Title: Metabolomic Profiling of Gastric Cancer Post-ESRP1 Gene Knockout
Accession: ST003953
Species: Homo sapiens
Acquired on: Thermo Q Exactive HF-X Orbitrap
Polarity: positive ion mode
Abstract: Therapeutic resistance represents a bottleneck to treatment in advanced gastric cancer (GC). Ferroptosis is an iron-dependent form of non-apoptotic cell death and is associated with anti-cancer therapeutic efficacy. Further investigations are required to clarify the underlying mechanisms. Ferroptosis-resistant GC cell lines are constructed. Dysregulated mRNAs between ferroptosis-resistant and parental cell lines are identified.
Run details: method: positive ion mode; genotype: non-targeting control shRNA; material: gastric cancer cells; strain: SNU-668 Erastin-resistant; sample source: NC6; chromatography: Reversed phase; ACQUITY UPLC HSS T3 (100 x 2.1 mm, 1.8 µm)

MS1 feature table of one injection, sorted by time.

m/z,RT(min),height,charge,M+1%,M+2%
72.0812,0.51,1.1e7,-,-,-
144.1256,0.51,4.9e6,-,-,-
115.0367,0.51,4.5e6,-,-,-
317.1925,0.51,4.1e6,-,-,-
160.0343,0.51,3.8e6,-,-,-
488.2564,0.51,3.3e6,-,-,-
288.2276,0.51,2.9e6,-,-,-
244.0787,0.51,2.8e6,-,-,-
351.0679,0.51,2.5e6,-,-,-
225.1317,0.51,2.3e6,-,-,-
260.0526,0.51,1.8e6,-,-,-
117.0678,0.51,1.6e6,-,-,-
105.0036,0.51,1.5e6,-,-,-
244.6320,0.51,1.3e6,-,-,-
382.0820,0.51,1.2e6,-,-,-
335.0941,0.51,1.2e6,-,-,-
165.1000,0.51,1.2e6,-,-,-
217.1656,0.51,1.1e6,-,-,-
185.1282,0.51,9.7e5,-,-,-
161.0920,0.51,9.1e5,-,-,-
329.1922,0.51,8.6e5,-,-,-
130.0167,0.51,8.4e5,-,-,-
160.1330,0.52,1.2e7,-,-,-
134.0269,0.52,4.6e6,-,-,-
224.1277,0.52,4.5e6,-,-,-
370.0510,0.52,3.9e6,-,-,-
173.0919,0.52,3.6e6,-,-,-
386.0461,0.52,2.8e6,-,-,-
369.0062,0.52,2.6e6,-,-,-
347.0242,0.52,2.5e6,-,-,-
85.0288,0.52,2.4e6,-,-,-
364.0643,0.52,2.0e6,-,-,-
384.9801,0.52,1.9e6,-,-,-
386.0248,0.52,1.6e6,-,-,-
402.0202,0.52,1.5e6,-,-,-
408.0281,0.52,1.4e6,-,-,-
136.0749,0.52,1.4e6,-,-,-
392.0330,0.52,1.4e6,-,-,-
408.0075,0.52,1.3e6,-,-,-
369.2486,0.52,1.0e6,-,-,-
206.1516,0.52,9.3e5,-,-,-
230.1860,0.53,7.4e6,-,-,-
368.0283,0.53,2.4e6,-,-,-
194.1175,0.53,2.2e6,-,-,-
374.0359,0.53,1.9e6,-,-,-
178.0239,0.53,1.5e6,-,-,-
241.1542,0.53,1.5e6,-,-,-
187.1076,0.53,1.5e6,-,-,-
230.1132,0.53,1.5e6,-,-,-
232.8963,0.53,1.4e6,-,-,-
160.9200,0.53,1.2e6,-,-,-
282.1192,0.53,9.3e5,-,-,-
248.1487,0.53,7.8e5,-,-,-
291.0694,0.53,9.6e6,1,11,-
90.9770,0.53,7.3e6,-,-,-
140.0681,0.53,4.9e6,-,-,-
162.0500,0.53,2.4e6,-,-,-
106.9508,0.53,2.3e6,-,-,-
216.9224,0.53,1.0e6,-,-,-
292.8098,0.53,9.8e5,-,-,-
224.8646,0.53,9.2e5,-,-,-
118.0791,0.53,8.3e5,-,-,-
421.9277,0.53,8.1e5,-,-,-
156.0420,0.54,2.8e6,-,-,-
196.9834,0.54,2.1e6,-,-,-
274.8387,0.54,1.4e6,-,-,-
358.8206,0.54,1.3e6,-,-,-
298.8177,0.54,1.1e6,-,-,-
213.1231,0.54,1.0e6,-,-,-
87.0557,0.54,9.8e5,-,-,-
374.7948,0.54,9.2e5,-,-,-
209.9959,0.54,8.3e5,-,-,-
201.9639,0.55,1.0e6,-,-,-
242.0185,0.55,1.0e6,-,-,-
220.0189,0.55,1.0e6,-,-,-
260.0266,0.55,8.0e5,-,-,-
467.1008,0.55,7.0e5,-,-,-
164.0081,0.56,2.2e6,-,-,-
226.0447,0.56,1.9e6,-,-,-
194.0220,0.56,1.3e6,-,-,-
297.9670,0.56,1.1e6,-,-,-
333.9643,0.56,9.2e5,-,-,-
160.0247,0.56,7.9e5,-,-,-
194.9664,0.56,7.7e5,-,-,-
132.1018,0.57,8.1e6,-,-,-
135.0028,0.57,6.8e6,-,-,-
278.8802,0.57,5.2e6,-,-,-
262.9064,0.57,4.0e6,-,-,-
220.0367,0.57,2.9e6,-,-,-
150.9766,0.57,2.4e6,-,-,-
398.8388,0.57,1.6e6,-,-,-
238.0447,0.57,1.6e6,-,-,-
445.9720,0.57,1.5e6,-,-,-
116.0933,0.57,1.5e6,-,-,-
178.9924,0.57,1.3e6,-,-,-
296.9828,0.57,1.1e6,-,-,-
276.8359,0.57,1.0e6,-,-,-
327.9562,0.57,9.6e5,-,-,-
312.9565,0.57,9.3e5,-,-,-
240.9243,0.57,9.0e5,-,-,-
74.0242,0.57,7.6e5,-,-,-
352.8125,0.57,7.5e5,-,-,-
326.0133,0.57,7.3e6,-,-,-
204.0628,0.57,4.8e6,-,-,-
267.0582,0.57,3.0e6,-,-,-
352.0541,0.57,2.9e6,-,-,-
88.0397,0.57,2.4e6,-,-,-
181.0095,0.57,2.3e6,-,-,-
304.0313,0.57,2.1e6,-,-,-
390.0100,0.57,1.9e6,-,-,-
313.0288,0.57,1.7e6,-,-,-
162.0758,0.57,1.7e6,-,-,-
152.0317,0.57,1.4e6,-,-,-
192.0322,0.57,1.3e6,-,-,-
382.8647,0.57,1.2e6,-,-,-
414.8125,0.57,1.2e6,-,-,-
461.9455,0.57,1.2e6,-,-,-
271.0740,0.57,1.1e6,-,-,-
116.0659,0.57,1.0e6,-,-,-
175.9985,0.57,1.0e6,-,-,-
184.1192,0.57,9.6e5,-,-,-
216.0627,0.57,9.2e5,-,-,-
173.0783,0.57,9.2e5,-,-,-
382.0139,0.57,9.1e5,-,-,-
509.9684,0.57,7.3e5,-,-,-
136.0756,0.58,1.2e7,1,13,-
330.0722,0.58,1.1e7,1,15,-
176.9995,0.58,4.4e6,-,-,-
346.0470,0.58,4.4e6,-,-,-
119.0492,0.58,3.8e6,-,-,-
148.0425,0.58,3.1e6,-,-,-
344.0580,0.58,2.9e6,-,-,-
218.1383,0.58,2.0e6,-,-,-
142.0263,0.58,1.8e6,-,-,-
88.0219,0.58,1.3e6,-,-,-
189.1232,0.58,1.2e6,-,-,-
387.0167,0.58,1.1e6,-,-,-
489.1133,0.58,1.1e6,-,-,-
119.0841,0.58,9.1e5,-,-,-
114.0551,0.58,7.6e5,-,-,-
310.1752,0.58,7.1e5,-,-,-
165.0544,0.59,1.1e7,1,9,-
82.0656,0.59,7.2e6,-,-,-
123.0441,0.59,6.1e6,-,-,-
198.0370,0.59,4.6e6,-,-,-
74.0605,0.59,4.2e6,-,-,-
114.0915,0.59,4.2e6,-,-,-
147.0439,0.59,2.9e6,-,-,-
269.0875,0.59,2.3e6,-,-,-
254.1243,0.59,1.9e6,-,-,-
252.1086,0.59,1.6e6,-,-,-
83.0608,0.59,1.6e6,-,-,-
360.0316,0.59,1.3e6,-,-,-
366.0402,0.59,1.1e6,-,-,-
668.0250,0.59,1.1e6,-,-,-
273.0837,0.59,9.2e5,-,-,-
329.0033,0.59,9.0e5,-,-,-
303.0545,0.59,7.9e5,-,-,-
295.0657,0.60,4.9e6,-,-,-
311.0394,0.60,3.1e6,-,-,-
142.0348,0.60,1.9e6,-,-,-
151.0578,0.60,1.2e6,-,-,-
318.1186,0.60,1.1e6,-,-,-
214.0109,0.60,9.5e5,-,-,-
110.0351,0.60,9.2e5,-,-,-
690.0067,0.60,8.4e5,-,-,-
137.0494,0.60,2.4e6,-,-,-
137.0152,0.60,9.9e5,-,-,-
71.0497,0.60,7.9e5,-,-,-
137.0593,0.61,1.8e6,-,-,-
75.0809,0.61,1.5e6,-,-,-
652.0518,0.61,1.4e6,-,-,-
90.5262,0.61,8.4e5,-,-,-
161.0656,0.62,1.2e6,-,-,-
103.1120,0.63,7.4e6,-,-,-
119.0190,0.63,1.7e6,-,-,-
203.2227,0.64,7.0e6,1,9,-
105.0035,0.64,3.2e6,-,-,-
105.0732,0.64,2.9e6,-,-,-
189.0969,0.64,2.2e6,-,-,-
129.1386,0.64,1.6e6,-,-,-
104.1150,0.65,8.7e5,-,-,-
450.0179,0.66,1.0e6,-,-,-
101.0087,0.66,7.7e5,-,-,-
147.0500,0.67,4.0e6,-,-,-
73.0653,0.67,3.9e6,-,-,-
157.0106,0.67,2.1e6,-,-,-
426.9905,0.67,1.3e6,-,-,-
630.0698,0.67,1.2e6,-,-,-
244.6320,0.67,9.5e5,-,-,-
107.0010,0.67,7.4e5,-,-,-
159.0137,0.67,1.2e7,1,14,-
88.0761,0.67,6.0e6,-,-,-
105.0035,0.67,4.8e6,-,-,-
347.0242,0.67,3.3e6,-,-,-
428.0360,0.67,2.0e6,-,-,-
179.0217,0.67,1.9e6,-,-,-
325.0423,0.67,1.5e6,-,-,-
85.1016,0.67,1.0e6,-,-,-
97.0287,0.67,9.7e5,-,-,-
161.0293,0.67,7.4e5,-,-,-
113.0085,0.67,7.3e5,-,-,-
365.0222,0.67,7.3e5,-,-,-
118.0637,0.67,7.2e5,-,-,-
113.0210,0.67,7.1e5,-,-,-
254.1241,0.68,2.3e6,-,-,-
131.0189,0.68,1.9e6,-,-,-
118.0912,0.68,1.2e6,-,-,-
193.0018,0.68,1.1e6,-,-,-
256.2629,0.68,8.0e5,-,-,-
256.9906,0.68,7.5e5,-,-,-
132.0767,0.69,1.0e7,-,-,-
73.0473,0.69,5.4e6,-,-,-
83.0859,0.69,3.5e6,-,-,-
219.0710,0.69,3.3e6,-,-,-
79.0758,0.69,2.0e6,-,-,-
362.9982,0.69,1.3e6,-,-,-
118.0616,0.69,1.0e6,-,-,-
106.0043,0.69,8.9e5,-,-,-
103.1120,0.70,9.7e6,-,-,-
91.0577,0.70,8.0e6,-,-,-
129.0397,0.70,9.0e5,-,-,-
89.0601,0.70,7.3e5,-,-,-
159.0136,0.71,1.2e7,1,14,16
249.0450,0.71,2.6e6,1,14,-
174.9915,0.71,2.3e6,-,-,-
81.0703,0.71,2.2e6,-,-,-
223.0632,0.71,2.1e6,-,-,-
210.9849,0.71,1.8e6,-,-,-
156.9745,0.71,1.1e6,-,-,-
118.1098,0.71,1.0e6,-,-,-
228.9954,0.71,2.8e6,1,17,20
150.0264,0.71,1.1e6,-,-,-
145.0344,0.71,9.6e5,-,-,-
154.0471,0.72,1.3e6,-,-,-
372.5440,0.72,1.1e6,-,-,-
166.9954,0.72,9.7e5,-,-,-
271.0418,0.72,7.2e5,-,-,-
88.0761,0.73,6.5e6,1,5,-
121.0648,0.73,5.6e6,-,-,-
137.0593,0.73,2.1e6,-,-,-
178.0245,0.73,1.5e6,-,-,-
101.0600,0.73,1.3e6,-,-,-
324.0583,0.73,1.2e6,-,-,-
119.0856,0.74,3.8e6,-,-,-
370.0512,0.74,2.6e6,-,-,-
112.0507,0.74,2.1e6,-,-,-
208.6159,0.74,7.2e5,-,-,-
113.0347,0.75,1.1e7,1,4,6
136.0617,0.75,3.1e6,-,-,-
333.0529,0.75,2.9e6,2,35,-
87.0267,0.75,1.7e6,-,-,-
203.1387,0.75,1.5e6,-,-,-
221.0503,0.75,1.4e6,-,-,-
137.0156,0.75,1.1e6,-,-,-
203.0397,0.75,1.1e6,-,-,-
386.0252,0.75,1.1e6,-,-,-
687.0794,0.75,9.6e5,-,-,-
205.0284,0.75,8.4e5,-,-,-
665.0965,0.75,2.9e6,1,23,-
176.0551,0.75,2.5e6,-,-,-
124.0393,0.75,2.3e6,-,-,-
402.0201,0.75,1.7e6,-,-,-
214.0107,0.75,1.3e6,-,-,-
230.1131,0.75,8.0e5,-,-,-
104.0531,0.76,9.4e6,-,-,-
82.0655,0.76,9.1e6,-,-,-
346.0464,0.76,4.5e6,1,17,12
198.0370,0.76,4.5e6,-,-,-
386.0462,0.76,3.7e6,-,-,-
200.0401,0.76,3.7e6,-,-,-
286.0961,0.76,3.1e6,-,-,-
172.0400,0.76,3.0e6,-,-,-
151.0576,0.76,1.7e6,-,-,-
154.0346,0.76,7.8e5,-,-,-
172.0450,0.76,7.2e5,-,-,-
330.0720,0.77,1.0e7,1,10,6
121.0648,0.77,5.2e6,-,-,-
148.0424,0.77,3.6e6,-,-,-
352.0540,0.77,1.7e6,-,-,-
179.0481,0.77,1.1e6,-,-,-
221.1531,0.77,9.0e5,-,-,-
233.0586,0.77,8.6e5,-,-,-
283.2818,0.77,8.4e5,-,-,-
175.0449,0.77,7.4e5,-,-,-
368.0281,0.78,1.2e6,-,-,-
137.0391,0.79,2.1e6,-,-,-
123.0806,0.79,9.1e5,-,-,-
123.0498,0.79,8.5e5,-,-,-
280.2628,0.79,7.2e5,-,-,-
123.0597,0.80,1.1e6,-,-,-
124.0586,0.81,9.3e6,-,-,-
225.1311,0.81,9.2e5,-,-,-
85.0845,0.82,7.6e6,-,-,-
84.0668,0.82,1.2e6,-,-,-
564.0492,0.82,7.1e5,-,-,-
96.0447,0.83,1.4e6,-,-,-
137.0730,0.83,1.3e6,-,-,-
686.0971,0.84,1.4e6,-,-,-
664.1153,0.85,8.0e6,1,21,-
332.5610,0.85,6.2e6,2,24,-
224.1276,0.85,5.7e6,-,-,-
542.0672,0.85,1.5e6,-,-,-
128.0192,0.86,7.2e6,-,-,-
259.0932,0.86,2.0e6,-,-,-
132.1312,0.86,8.2e5,-,-,-
311.0393,0.87,5.0e6,-,-,-
175.1075,0.87,2.1e6,-,-,-
114.0735,0.88,8.2e6,-,-,-
138.0427,0.88,8.2e6,-,-,-
119.0353,0.88,2.1e6,-,-,-
110.0351,0.88,1.8e6,-,-,-
282.1189,0.88,1.3e6,-,-,-
160.0247,0.88,9.3e5,-,-,-
290.1339,0.88,8.4e5,-,-,-
273.0836,0.89,5.8e6,1,12,-
181.0094,0.89,2.1e6,-,-,-
88.1124,0.89,1.2e6,-,-,-
82.0656,0.89,1.1e7,-,-,-
82.5375,0.89,6.6e6,-,-,-
268.1398,0.89,4.4e6,1,15,-
318.1189,0.89,2.8e6,-,-,-
205.0203,0.89,1.6e6,-,-,-
182.1034,0.89,1.4e6,-,-,-
136.0756,0.90,1.1e7,-,-,-
176.9995,0.90,3.7e6,-,-,-
132.0767,0.90,3.6e6,-,-,-
196.9833,0.90,1.6e6,-,-,-
132.0959,0.90,1.5e6,-,-,-
223.0310,0.90,8.6e5,-,-,-
312.0429,0.90,7.6e5,-,-,-
81.0533,0.91,1.3e6,-,-,-
94.0454,0.93,2.4e6,-,-,-
83.5363,0.93,1.2e6,-,-,-
100.0246,0.93,2.2e6,-,-,-
73.5323,0.93,1.4e6,-,-,-
95.0494,0.94,3.3e6,-,-,-
90.9770,0.95,7.5e5,-,-,-
132.1314,0.96,2.0e6,-,-,-
132.0729,0.97,2.5e6,-,-,-
280.0913,0.97,1.5e6,-,-,-
86.0817,0.97,9.8e5,-,-,-
241.1541,0.97,8.1e5,-,-,-
98.5123,0.98,7.1e5,-,-,-
121.0648,0.99,5.4e6,-,-,-
95.0494,0.99,4.1e6,-,-,-
213.1229,0.99,1.6e6,-,-,-
132.1294,1.00,3.0e6,-,-,-
132.1056,1.00,5.4e6,-,-,-
82.0655,1.01,1.0e7,-,-,-
267.0581,1.01,6.3e6,-,-,-
179.9904,1.01,1.3e6,-,-,-
207.9852,1.01,1.1e6,-,-,-
283.0319,1.02,9.6e5,-,-,-
84.0850,1.02,8.2e5,-,-,-
245.0762,1.03,2.2e6,-,-,-
104.1074,1.03,7.6e6,-,-,-
230.1858,1.03,2.5e6,-,-,-
98.9844,1.04,9.5e6,-,-,-
121.0648,1.04,5.3e6,-,-,-
214.0584,1.04,2.0e6,-,-,-
97.0651,1.04,1.9e6,-,-,-
313.0509,1.04,1.5e6,-,-,-
296.0652,1.04,1.3e6,-,-,-
109.0650,1.04,7.2e5,-,-,-
258.1095,1.05,7.0e6,-,-,-
344.0579,1.05,6.1e6,1,11,-
114.0915,1.05,3.5e6,-,-,-
360.0317,1.05,2.9e6,-,-,-
83.0379,1.05,1.0e6,-,-,-
362.1549,1.05,7.9e5,-,-,-
382.0134,1.05,7.5e5,-,-,-
87.1001,1.06,1.2e7,-,-,-
147.0438,1.06,7.5e6,1,10,-
95.0494,1.06,6.8e6,1,8,-
322.0760,1.06,5.1e6,1,13,-
132.1072,1.06,4.2e6,-,-,-
220.0365,1.06,4.0e6,1,11,-
107.0493,1.06,1.3e6,-,-,-
453.1700,1.06,9.2e5,-,-,-
91.0546,1.07,1.0e7,-,-,-
119.0492,1.07,8.9e6,1,10,-
204.0628,1.07,7.5e6,-,-,-
250.0554,1.07,1.0e6,-,-,-
366.0396,1.07,8.7e5,-,-,-
149.0232,1.07,1.0e7,-,-,-
137.0788,1.07,3.4e6,-,-,-
119.0855,1.07,3.1e6,-,-,-
103.0544,1.07,1.1e6,-,-,-
118.0651,1.07,9.6e5,-,-,-
102.0916,1.08,6.4e6,-,-,-
121.0648,1.08,5.9e6,-,-,-
226.0446,1.08,1.4e6,-,-,-
137.0595,1.09,2.2e6,-,-,-
242.0184,1.09,8.6e5,-,-,-
205.0661,1.09,8.0e5,-,-,-
154.0472,1.10,2.8e6,-,-,-
327.0788,1.10,9.1e5,-,-,-
115.0754,1.10,8.9e5,-,-,-
82.0655,1.12,1.0e7,-,-,-
